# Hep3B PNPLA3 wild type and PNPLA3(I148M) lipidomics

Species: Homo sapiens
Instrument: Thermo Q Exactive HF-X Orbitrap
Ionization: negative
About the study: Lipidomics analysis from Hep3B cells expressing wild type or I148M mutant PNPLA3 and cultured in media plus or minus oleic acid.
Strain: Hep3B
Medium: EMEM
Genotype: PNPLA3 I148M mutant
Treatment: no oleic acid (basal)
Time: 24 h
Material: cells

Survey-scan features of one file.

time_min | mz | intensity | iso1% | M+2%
16.76 | 716.617 | 4.1e4 | - | -
16.76 | 706.580 | 3.8e4 | - | -
16.77 | 991.902 | 1.1e5 | 72 | -
16.77 | 862.657 | 6.9e4 | 45 | -
16.77 | 1001.841 | 5.9e4 | 90 | 64
16.77 | 1008.898 | 4.9e4 | - | -
16.77 | 680.620 | 3.8e4 | - | -
16.77 | 1030.871 | 3.7e4 | - | -
16.79 | 914.667 | 1.8e5 | 28 | -
16.79 | 758.607 | 8.0e4 | 59 | -
16.79 | 778.638 | 5.8e4 | - | -
16.80 | 1182.810 | 1.8e5 | 72 | -
16.80 | 1131.762 | 7.9e4 | 78 | 38
16.82 | 950.692 | 2.3e5 | 52 | 22
16.82 | 786.660 | 6.4e4 | - | -
16.82 | 899.695 | 3.4e4 | - | -
16.83 | 640.581 | 1.1e5 | 43 | -
16.83 | 582.881 | 5.8e4 | - | -
16.83 | 836.697 | 4.8e4 | - | -
16.83 | 764.586 | 4.3e4 | - | -
16.85 | 678.604 | 6.7e4 | - | -
16.85 | 248.887 | 3.7e4 | - | -
16.87 | 780.582 | 2.8e5 | 52 | -
16.87 | 1427.898 | 1.1e5 | 78 | -
16.87 | 741.652 | 8.3e4 | - | -
16.87 | 752.643 | 4.9e4 | - | -
16.87 | 214.388 | 4.7e4 | - | -
16.88 | 810.529 | 3.8e4 | - | -
16.90 | 718.636 | 1.5e5 | 36 | -
16.90 | 786.624 | 1.0e5 | 70 | -
16.90 | 809.639 | 8.6e4 | 66 | -
16.90 | 850.634 | 5.6e4 | 57 | -
16.91 | 1262.796 | 8.8e4 | 69 | 34
16.91 | 1330.781 | 3.5e4 | - | -
16.93 | 1057.748 | 1.7e5 | 64 | 30
16.93 | 520.910 | 1.2e5 | - | -
16.93 | 1148.804 | 3.8e4 | 69 | -
16.94 | 228.905 | 2.5e5 | - | -
16.94 | 1083.763 | 1.6e5 | 65 | 31
16.94 | 824.618 | 1.0e5 | - | -
16.94 | 368.961 | 8.2e4 | - | -
16.94 | 894.620 | 6.1e4 | 64 | -
16.94 | 348.954 | 4.9e4 | - | -
16.96 | 796.630 | 4.4e4 | - | -
16.96 | 670.591 | 4.2e4 | - | -
16.96 | 861.594 | 4.2e4 | - | -
16.96 | 738.582 | 3.7e4 | - | -
16.97 | 680.620 | 3.1e5 | 49 | 10
16.97 | 774.624 | 3.7e4 | - | -
16.99 | 762.600 | 1.9e5 | 55 | 23
16.99 | 212.910 | 1.9e5 | - | -
16.99 | 872.695 | 7.2e4 | - | -
16.99 | 706.636 | 4.3e4 | - | -
17.00 | 1017.837 | 4.6e4 | 54 | -
17.02 | 843.593 | 1.2e5 | - | -
17.02 | 242.994 | 5.1e4 | - | -
17.02 | 249.034 | 3.5e4 | - | -
17.03 | 588.898 | 5.0e4 | - | -
17.03 | 942.622 | 4.6e4 | - | -
17.03 | 650.868 | 3.6e4 | - | -
17.03 | 334.997 | 3.5e4 | - | -
17.05 | 847.663 | 2.2e5 | 79 | 50
17.05 | 873.677 | 2.2e5 | 62 | 26
17.05 | 839.619 | 7.6e4 | - | -
17.05 | 986.647 | 4.0e4 | - | -
17.05 | 936.671 | 3.9e4 | - | -
17.05 | 658.478 | 3.6e4 | - | -
17.06 | 992.663 | 1.6e5 | 80 | -
17.06 | 970.667 | 9.2e4 | 64 | -
17.06 | 1060.650 | 7.6e4 | - | -
17.06 | 940.647 | 4.0e4 | - | -
17.06 | 885.656 | 3.6e4 | - | -
17.06 | 243.947 | 3.4e4 | - | -
17.08 | 698.631 | 1.3e5 | 53 | -
17.08 | 1021.681 | 9.0e4 | 52 | -
17.08 | 825.686 | 8.7e4 | 62 | -
17.08 | 344.979 | 6.8e4 | - | -
17.08 | 1089.669 | 4.5e4 | - | -
17.08 | 791.613 | 3.9e4 | - | -
17.08 | 248.890 | 3.4e4 | - | -
17.08 | 294.982 | 3.4e4 | - | -
17.09 | 953.694 | 2.3e5 | 56 | 26
17.09 | 232.986 | 2.3e5 | - | -
17.09 | 766.618 | 2.0e5 | 68 | 16
17.09 | 1479.890 | 1.8e5 | 87 | 66
17.09 | 771.640 | 1.1e5 | 44 | -
17.09 | 452.923 | 1.1e5 | - | -
17.09 | 203.060 | 8.8e4 | - | -
17.09 | 1365.898 | 5.4e4 | 95 | -
17.09 | 462.322 | 4.6e4 | - | -
17.09 | 656.885 | 4.0e4 | - | -
17.11 | 778.610 | 5.8e4 | 53 | -
17.13 | 868.605 | 1.8e5 | 59 | -
17.13 | 847.690 | 1.0e5 | - | -
17.14 | 311.169 | 2.0e5 | - | -
17.14 | 936.593 | 6.5e4 | 49 | -
17.14 | 920.676 | 4.3e4 | - | -
17.14 | 983.731 | 4.2e4 | - | -
17.14 | 385.939 | 4.0e4 | - | -
17.14 | 227.982 | 3.8e4 | - | -
17.14 | 288.140 | 3.6e4 | - | -
17.14 | 838.633 | 3.5e4 | - | -
17.14 | 1004.581 | 3.4e4 | - | -
17.15 | 763.604 | 9.8e4 | - | -
17.15 | 1292.806 | 5.8e4 | 68 | -
17.15 | 720.590 | 5.0e4 | - | -
17.18 | 781.609 | 8.9e4 | - | -
17.18 | 1009.748 | 4.9e4 | 63 | -
17.18 | 249.032 | 3.6e4 | - | -
17.20 | 770.608 | 3.5e4 | - | -
17.21 | 696.607 | 5.3e4 | - | -
17.21 | 723.625 | 4.6e4 | - | -
17.21 | 214.381 | 3.8e4 | - | -
17.23 | 668.620 | 2.2e5 | 43 | -
17.23 | 736.609 | 1.6e5 | 53 | -
17.23 | 804.632 | 4.6e4 | - | -
17.23 | 690.641 | 4.3e4 | - | -
17.23 | 736.646 | 4.2e4 | - | -
17.23 | 848.694 | 4.2e4 | - | -
17.24 | 260.916 | 3.5e4 | - | -
17.24 | 686.508 | 3.5e4 | - | -
17.26 | 890.669 | 6.9e4 | - | -
17.26 | 306.919 | 3.5e4 | - | -
17.26 | 387.103 | 3.5e4 | - | -
17.27 | 914.686 | 1.6e5 | 76 | -
17.27 | 852.393 | 4.5e4 | - | -
17.27 | 621.620 | 4.2e4 | - | -
17.27 | 271.228 | 3.6e4 | - | -
17.29 | 694.634 | 1.4e5 | 41 | -
17.29 | 918.618 | 1.3e5 | 62 | -
17.29 | 1012.649 | 5.4e4 | - | -
17.29 | 821.650 | 4.2e4 | - | -
17.29 | 645.150 | 3.8e4 | - | -
17.29 | 525.471 | 3.6e4 | - | -
17.29 | 531.408 | 3.6e4 | - | -
17.31 | 888.670 | 1.9e5 | 53 | -
17.31 | 989.650 | 1.6e5 | 64 | 22
17.31 | 1131.641 | 1.4e5 | 61 | -
17.31 | 849.662 | 1.2e5 | - | -
17.31 | 1057.637 | 1.1e5 | - | -
17.31 | 863.704 | 1.0e5 | - | -
17.31 | 943.653 | 1.0e5 | - | -
17.31 | 214.384 | 8.9e4 | - | -
17.31 | 778.637 | 8.8e4 | - | -
17.31 | 897.680 | 8.7e4 | - | -
17.31 | 1199.629 | 7.7e4 | 63 | -
17.31 | 473.283 | 7.7e4 | 42 | -
17.31 | 911.706 | 6.3e4 | 62 | -
17.31 | 1041.660 | 5.0e4 | 72 | -
17.31 | 974.675 | 5.0e4 | - | -
17.31 | 214.923 | 4.6e4 | - | -
17.31 | 485.420 | 4.4e4 | - | -
17.31 | 582.531 | 4.3e4 | - | -
17.31 | 1147.617 | 3.5e4 | - | -
17.31 | 639.593 | 3.4e4 | - | -
17.32 | 1063.654 | 2.3e5 | 53 | 18
17.32 | 876.643 | 2.1e5 | 56 | -
17.32 | 1125.623 | 7.4e4 | 58 | -
17.32 | 917.650 | 7.2e4 | - | -
17.32 | 1674.383 | 7.1e4 | 131 | 76
17.32 | 727.648 | 6.9e4 | - | -
17.32 | 1062.769 | 4.8e4 | - | -
17.32 | 985.637 | 4.4e4 | - | -
17.32 | 859.218 | 4.4e4 | - | -
17.32 | 816.609 | 3.7e4 | - | -
17.32 | 549.525 | 3.7e4 | - | -
17.32 | 612.564 | 3.5e4 | - | -
17.33 | 1029.868 | 1.3e5 | 24 | -
17.33 | 1001.841 | 1.1e5 | 60 | -
17.33 | 945.728 | 7.1e4 | 55 | -
17.33 | 1125.850 | 6.2e4 | 95 | -
17.33 | 1194.614 | 5.4e4 | - | -
17.33 | 1109.647 | 4.3e4 | - | -
17.33 | 1742.370 | 3.9e4 | 131 | -
17.33 | 1008.898 | 3.8e4 | - | -
17.33 | 214.928 | 3.7e4 | - | -
17.35 | 996.670 | 2.8e5 | 35 | -
17.35 | 1059.890 | 2.2e5 | 64 | 25
17.35 | 991.902 | 1.7e5 | 81 | 39
17.35 | 973.671 | 8.3e4 | - | -
17.35 | 1011.640 | 7.3e4 | - | -
17.35 | 481.332 | 7.2e4 | - | -
17.35 | 713.538 | 6.7e4 | - | -
17.35 | 944.660 | 6.5e4 | - | -
17.35 | 1058.640 | 6.1e4 | - | -
17.35 | 812.585 | 5.3e4 | - | -
17.35 | 979.693 | 4.3e4 | - | -
17.35 | 541.483 | 4.2e4 | - | -
17.35 | 975.674 | 4.2e4 | - | -
17.35 | 829.591 | 3.6e4 | - | -
17.36 | 780.635 | 2.2e5 | 58 | -
17.36 | 712.646 | 1.8e5 | 40 | -
17.36 | 510.497 | 1.1e5 | - | -
17.36 | 524.513 | 8.5e4 | - | -
17.36 | 1162.820 | 8.2e4 | 99 | -
17.36 | 1344.797 | 7.5e4 | 115 | -
17.36 | 820.644 | 7.2e4 | - | -
17.36 | 930.688 | 6.9e4 | - | -
17.36 | 215.128 | 4.0e4 | - | -
17.36 | 860.139 | 3.9e4 | - | -
